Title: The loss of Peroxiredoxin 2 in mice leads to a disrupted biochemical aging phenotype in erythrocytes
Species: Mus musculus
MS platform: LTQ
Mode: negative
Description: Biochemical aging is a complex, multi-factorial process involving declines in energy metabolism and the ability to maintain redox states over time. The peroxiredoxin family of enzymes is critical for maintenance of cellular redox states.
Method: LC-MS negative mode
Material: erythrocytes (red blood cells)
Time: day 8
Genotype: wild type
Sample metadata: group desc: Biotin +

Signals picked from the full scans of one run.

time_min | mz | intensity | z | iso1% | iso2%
6.18 | 793.5 | 8.9e3 | - | - | -
6.18 | 692.5 | 7.1e3 | - | - | -
6.18 | 707.6 | 7.0e3 | - | - | -
6.18 | 248.3 | 5.6e3 | - | - | -
6.18 | 864.2 | 5.3e3 | - | - | -
6.18 | 425.3 | 4.9e3 | - | - | -
6.18 | 688.2 | 4.5e3 | - | - | -
6.19 | 721.7 | 1.1e4 | - | - | -
6.19 | 420.6 | 8.6e3 | - | - | -
6.19 | 382.6 | 8.1e3 | - | - | -
6.19 | 399.7 | 7.9e3 | - | - | -
6.19 | 421.9 | 6.1e3 | - | - | -
6.19 | 691.0 | 5.6e3 | - | - | -
6.19 | 709.8 | 5.1e3 | - | - | -
6.19 | 412.0 | 3.6e3 | - | - | -
6.20 | 750.5 | 1.1e4 | - | - | -
6.20 | 879.8 | 9.8e3 | - | - | -
6.20 | 276.5 | 8.3e3 | - | - | -
6.20 | 474.7 | 7.5e3 | - | - | -
6.20 | 807.4 | 7.2e3 | - | - | -
6.20 | 555.6 | 7.1e3 | - | - | -
6.20 | 644.8 | 7.0e3 | - | - | -
6.20 | 552.7 | 6.8e3 | - | - | -
6.20 | 591.7 | 6.3e3 | - | - | -
6.20 | 850.1 | 5.8e3 | - | - | -
6.20 | 194.3 | 5.1e3 | - | - | -
6.20 | 368.4 | 4.9e3 | - | - | -
6.20 | 652.7 | 4.3e3 | - | - | -
6.20 | 534.6 | 3.4e3 | - | - | -
6.21 | 381.4 | 1.0e4 | - | - | -
6.21 | 354.6 | 8.7e3 | - | - | -
6.21 | 395.4 | 6.4e3 | - | - | -
6.21 | 369.3 | 6.1e3 | - | - | -
6.21 | 619.7 | 5.5e3 | - | - | -
6.21 | 438.7 | 4.8e3 | - | - | -
6.21 | 796.4 | 4.7e3 | - | - | -
6.21 | 655.1 | 4.6e3 | - | - | -
6.21 | 337.3 | 3.7e3 | - | - | -
6.21 | 608.8 | 3.7e3 | - | - | -
6.21 | 289.1 | 3.5e3 | - | - | -
